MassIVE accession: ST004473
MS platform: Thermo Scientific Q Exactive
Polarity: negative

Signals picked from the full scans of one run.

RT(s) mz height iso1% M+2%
64 115.007 2.2e5 - -
65 115.007 2.0e5 - -
74 179.038 9.7e5 - -
78 179.038 8.8e5 - -
88 122.025 2.2e5 - -
93 122.025 2.1e5 - -
94 106.041 4.0e5 - -
95 122.025 2.1e5 - -
97 179.038 6.8e5 - -
99 179.038 6.3e5 - -
103 179.038 6.5e5 - -
105 179.038 6.5e5 - -
111 509.331 2.4e5 34 -
112 259.112 2.0e5 28 -
112 273.128 4.7e5 22 -
112 100.946 1.5e6 - -
113 321.044 2.6e5 19 -
113 217.977 2.0e5 - -
114 298.943 3.3e5 - -
114 179.038 5.9e5 - -
115 305.049 3.5e5 20 -
115 649.126 2.8e5 35 -
115 474.286 8.9e5 18 -
115 421.227 3.9e5 24 -
115 498.931 2.1e5 - -
116 240.914 1.3e6 8 68
116 309.175 3.3e5 - -
116 465.305 3.0e5 - -
116 293.180 5.9e5 - -
116 243.032 4.0e5 - -
116 332.174 4.6e5 46 -
116 321.211 3.3e5 - -
117 489.278 6.0e5 - -
117 266.152 3.1e5 - -
117 373.169 2.8e5 - -
118 353.216 2.5e5 - -
118 401.201 2.0e5 - -
119 172.991 1.2e6 8 -
119 250.145 4.5e5 - -
119 239.997 3.6e5 - -
119 337.185 2.1e5 - -
119 249.150 6.6e5 17 11
119 179.038 6.5e5 - -
119 483.170 4.7e5 - -
119 417.211 3.7e5 - -
119 387.185 3.5e5 - -
119 535.283 2.6e5 32 17
119 309.154 2.8e5 18 -
119 263.165 2.6e5 - -
120 316.117 2.9e5 39 -
120 323.169 3.7e5 22 -
120 504.945 3.4e5 21 71
120 369.136 2.2e5 - -
120 865.503 1.4e6 - -
120 253.966 8.0e5 - -
120 182.010 2.0e5 - -
121 308.120 2.8e5 37 -
121 235.098 2.8e5 - -
121 261.150 2.2e5 - -
121 106.041 3.0e5 - -
122 385.131 4.9e5 - -
122 315.073 2.8e5 17 -
122 321.175 1.1e6 16 -
122 866.506 7.9e5 42 12
122 221.046 3.9e5 - -
122 841.503 2.8e5 56 -
122 228.913 2.7e5 - -
123 277.185 2.4e5 - -
123 316.135 2.2e5 - -
123 157.901 2.8e5 - -
124 223.134 8.0e5 16 -
124 235.061 2.0e5 - -
124 230.013 5.2e5 - -
124 193.087 4.1e5 14 -
125 299.078 1.3e6 15 -
125 195.030 4.6e5 - -
125 398.336 2.6e5 - -
125 268.998 4.0e5 - -
125 299.095 3.1e5 - -
125 291.615 6.6e5 32 -
125 551.268 3.2e5 35 -
126 292.623 1.5e6 32 -
126 432.222 1.0e6 24 -
126 293.631 8.9e5 33 -
126 239.014 4.3e5 - -
126 216.034 4.2e5 - -
126 285.615 8.3e5 29 -
127 169.014 4.0e5 - -
127 207.066 2.9e5 - -
127 193.051 1.0e6 13 -
127 217.018 2.2e5 - -
127 221.119 2.2e5 - -
128 313.275 2.4e5 - -
128 280.623 5.9e5 41 -
128 262.096 2.6e5 - -
128 361.151 2.1e5 - -
128 165.056 1.6e6 9 -
128 255.088 1.3e6 27 -
128 179.035 9.9e5 13 -
128 411.349 4.2e5 - -
128 553.284 2.6e5 33 -
129 249.078 1.1e6 28 -
129 278.607 9.0e5 29 -
129 121.066 2.0e5 - -
129 207.012 5.7e5 - -
129 257.213 4.7e5 - -
129 106.041 2.1e5 - -
130 483.152 3.1e5 - -
130 450.302 2.3e5 - -
130 242.070 2.0e5 - -
130 339.182 3.7e5 - -
130 247.072 2.9e5 - -
130 300.620 2.8e5 - -
130 234.065 5.0e5 - -
130 172.025 2.6e5 - -
131 239.129 7.8e5 - -
131 285.244 2.1e5 - -
131 369.301 1.2e6 23 -
131 431.336 6.3e5 - -
131 285.062 4.4e5 - -
131 279.160 2.0e5 - -
132 817.502 8.3e5 47 -
132 465.431 4.4e5 34 -
132 309.135 2.3e5 - -
132 793.503 8.0e5 45 -
132 271.228 7.4e5 - -
132 163.487 3.4e5 - -
132 440.318 3.3e5 - -
132 437.400 3.2e5 - -
132 372.221 2.3e5 - -
132 349.151 2.2e5 - -
133 416.317 5.7e5 - -
133 479.411 3.9e5 - -
133 797.534 3.5e5 - -
133 342.237 3.2e5 - -
133 239.093 3.1e5 - -
133 426.302 3.0e5 - -
133 551.468 2.9e5 - -
133 493.426 2.6e5 - -
133 511.437 2.6e5 - -
133 314.242 1.0e6 - -
133 402.301 9.0e5 32 -
133 137.024 7.8e5 - -
133 181.087 6.1e5 - -
133 414.305 3.6e5 - -
133 397.151 2.9e5 - -
133 379.358 2.6e5 - -
133 796.522 2.5e5 - -
133 483.297 2.0e5 - -
134 451.379 6.6e5 - -
134 409.237 3.5e5 - -
134 360.300 2.8e5 - -
134 213.012 2.7e5 - -
134 340.330 1.2e6 - -
134 351.327 7.4e5 - -
134 423.221 6.7e5 - -
134 327.005 6.6e5 - -
134 325.217 4.4e5 - -
134 296.112 4.4e5 - -
134 469.342 2.9e5 - -
134 693.583 2.3e5 - -
134 415.234 2.1e5 - -
134 379.322 2.1e5 - -
134 494.394 2.1e5 - -
134 303.109 2.0e5 - -
134 384.283 2.0e5 - -
134 215.165 1.4e6 15 -
134 369.320 4.0e5 - -
134 325.166 3.3e5 - -
134 368.263 2.6e5 - -
134 370.279 2.4e5 - -
134 627.274 2.0e5 - -
134 277.145 1.0e6 18 -
134 455.339 4.2e5 - -
134 285.135 3.0e5 - -
134 171.012 2.9e5 - -
134 495.406 2.8e5 - -
134 427.270 2.8e5 - -
134 497.421 2.6e5 - -
134 291.160 2.5e5 - -
134 535.437 2.5e5 - -
134 386.238 2.4e5 - -
134 399.203 2.3e5 - -
134 213.077 2.3e5 - -
134 395.281 2.2e5 - -
134 423.276 2.2e5 - -
134 397.223 2.2e5 - -
134 283.156 2.0e5 - -
134 425.255 2.0e5 - -
134 525.416 2.0e5 - -
135 357.280 1.6e6 - -
135 409.332 1.6e6 34 -
135 295.610 1.5e6 - -
135 359.296 1.3e6 - -
135 364.330 9.9e5 - -
135 437.364 9.0e5 - -
135 423.349 8.8e5 - -
135 772.518 7.2e5 37 -
135 243.197 7.1e5 - -
135 327.460 7.0e5 - -
